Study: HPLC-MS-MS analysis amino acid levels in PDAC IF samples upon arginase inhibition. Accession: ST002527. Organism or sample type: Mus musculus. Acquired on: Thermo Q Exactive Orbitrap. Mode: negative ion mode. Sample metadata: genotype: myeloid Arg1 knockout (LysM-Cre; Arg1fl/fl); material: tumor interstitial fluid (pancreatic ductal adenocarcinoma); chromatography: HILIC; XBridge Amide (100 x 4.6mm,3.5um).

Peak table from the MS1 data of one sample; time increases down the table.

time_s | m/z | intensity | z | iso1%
821 | 135.030 | 2.7e4 | - | -
821 | 97.973 | 1.9e4 | - | -
821 | 272.883 | 1.5e4 | - | -
821 | 364.890 | 1.4e4 | - | -
822 | 89.019 | 4.5e4 | - | -
822 | 114.936 | 3.6e4 | - | -
822 | 62.001 | 1.5e4 | - | -
822 | 253.093 | 1.3e4 | - | -
824 | 89.015 | 6.0e4 | - | -
824 | 105.989 | 1.9e4 | - | -
824 | 62.985 | 1.6e4 | - | -
825 | 89.034 | 6.4e4 | - | -
827 | 87.009 | 5.5e5 | - | -
827 | 88.849 | 8.1e4 | - | -
827 | 89.201 | 6.7e4 | - | -
827 | 88.996 | 3.4e4 | - | -
827 | 130.059 | 1.9e4 | - | -
830 | 119.031 | 3.2e4 | - | -
830 | 241.217 | 1.6e4 | - | -
831 | 137.105 | 4.7e5 | - | -
831 | 154.997 | 1.6e4 | - | -
833 | 125.900 | 4.8e4 | - | -
833 | 171.007 | 1.7e4 | - | -
835 | 92.035 | 1.4e5 | - | -
835 | 141.011 | 4.7e4 | - | -
835 | 60.020 | 2.8e4 | - | -
835 | 158.046 | 1.5e4 | - | -
836 | 89.417 | 4.5e4 | - | -
836 | 88.635 | 4.4e4 | - | -
836 | 186.077 | 2.0e4 | - | -
838 | 174.041 | 1.4e4 | - | -
839 | 74.025 | 3.3e5 | - | -
841 | 75.009 | 4.5e5 | - | -
841 | 135.030 | 3.0e4 | - | -
841 | 158.995 | 2.2e4 | - | -
841 | 119.000 | 1.5e4 | - | -
841 | 122.000 | 1.3e4 | - | -
841 | 144.030 | 1.3e4 | - | -
842 | 140.986 | 2.4e4 | - | -
844 | 125.900 | 4.7e4 | - | -
844 | 89.044 | 2.8e4 | - | -
844 | 311.169 | 1.4e4 | - | -
845 | 89.034 | 5.7e4 | - | -
845 | 88.937 | 3.9e4 | - | -
845 | 114.936 | 3.5e4 | - | -
845 | 277.181 | 1.6e4 | - | -
845 | 158.970 | 1.6e4 | - | -
845 | 234.098 | 1.5e4 | - | -
847 | 98.967 | 4.5e5 | 1 | 2
847 | 129.056 | 3.6e5 | - | -
847 | 89.015 | 4.5e4 | - | -
848 | 103.040 | 7.4e5 | - | -
848 | 89.028 | 2.2e5 | - | -
848 | 121.082 | 1.5e4 | - | -
850 | 87.009 | 7.0e5 | - | -
850 | 89.047 | 1.1e5 | - | -
850 | 88.936 | 5.0e4 | - | -
850 | 142.999 | 2.5e4 | - | -
850 | 236.916 | 1.6e4 | - | -
850 | 155.046 | 1.6e4 | - | -
850 | 213.004 | 1.3e4 | - | -
852 | 74.025 | 3.1e5 | - | -
852 | 89.113 | 8.6e4 | - | -
852 | 276.932 | 1.4e4 | - | -
852 | 325.185 | 1.3e4 | - | -
853 | 89.034 | 6.7e4 | - | -
853 | 89.015 | 5.2e4 | - | -
853 | 88.850 | 3.4e4 | - | -
853 | 88.996 | 1.6e4 | - | -
855 | 92.035 | 1.7e5 | - | -
855 | 332.952 | 1.4e4 | - | -
856 | 122.025 | 7.8e4 | - | -
856 | 89.016 | 5.5e4 | - | -
856 | 89.035 | 5.1e4 | - | -
858 | 257.114 | 1.5e4 | - | -
859 | 141.012 | 3.9e4 | - | -
859 | 121.013 | 2.4e4 | - | -
859 | 398.032 | 1.3e4 | - | -
861 | 74.025 | 3.2e5 | - | -
861 | 89.048 | 9.8e4 | - | -
861 | 119.031 | 3.5e4 | - | -
861 | 154.997 | 1.6e4 | - | -
862 | 154.995 | 2.0e4 | - | -
862 | 89.007 | 1.4e4 | - | -
862 | 115.021 | 1.3e4 | - | -
864 | 125.900 | 5.3e4 | - | -
865 | 140.986 | 2.0e4 | - | -
865 | 144.030 | 1.4e4 | - | -
867 | 88.936 | 5.9e4 | - | -
867 | 89.043 | 2.2e4 | - | -
869 | 89.001 | 8.5e4 | - | -
869 | 61.020 | 3.2e4 | - | -
870 | 89.048 | 1.1e5 | - | -
870 | 135.019 | 1.8e4 | - | -
872 | 92.035 | 1.8e5 | - | -
872 | 119.031 | 3.4e4 | - | -
872 | 156.984 | 3.2e4 | - | -
872 | 142.998 | 2.9e4 | - | -
872 | 298.949 | 1.5e4 | - | -
873 | 173.046 | 1.6e4 | - | -
875 | 98.967 | 5.5e5 | - | -
875 | 88.849 | 6.9e4 | - | -
875 | 332.952 | 1.8e4 | - | -
879 | 129.056 | 4.2e5 | - | -
879 | 220.996 | 1.6e4 | - | -
881 | 75.009 | 5.1e5 | - | -
881 | 89.034 | 5.7e4 | - | -
881 | 142.999 | 2.8e4 | - | -
883 | 74.025 | 2.7e5 | - | -
883 | 89.201 | 8.6e4 | - | -
883 | 60.020 | 3.0e4 | - | -
883 | 172.062 | 1.3e4 | - | -
884 | 61.986 | 2.6e4 | - | -
886 | 129.056 | 4.7e5 | - | -
886 | 119.031 | 3.8e4 | - | -
886 | 61.020 | 3.5e4 | - | -
886 | 90.031 | 1.4e4 | - | -
887 | 114.936 | 3.9e4 | - | -
889 | 98.967 | 6.0e5 | - | -
889 | 75.009 | 5.1e5 | 1 | 2
889 | 89.015 | 7.2e4 | - | -
889 | 89.035 | 6.8e4 | - | -
889 | 224.790 | 1.5e4 | - | -
890 | 129.056 | 4.8e5 | - | -
890 | 325.185 | 1.5e4 | - | -
893 | 89.034 | 7.6e4 | - | -
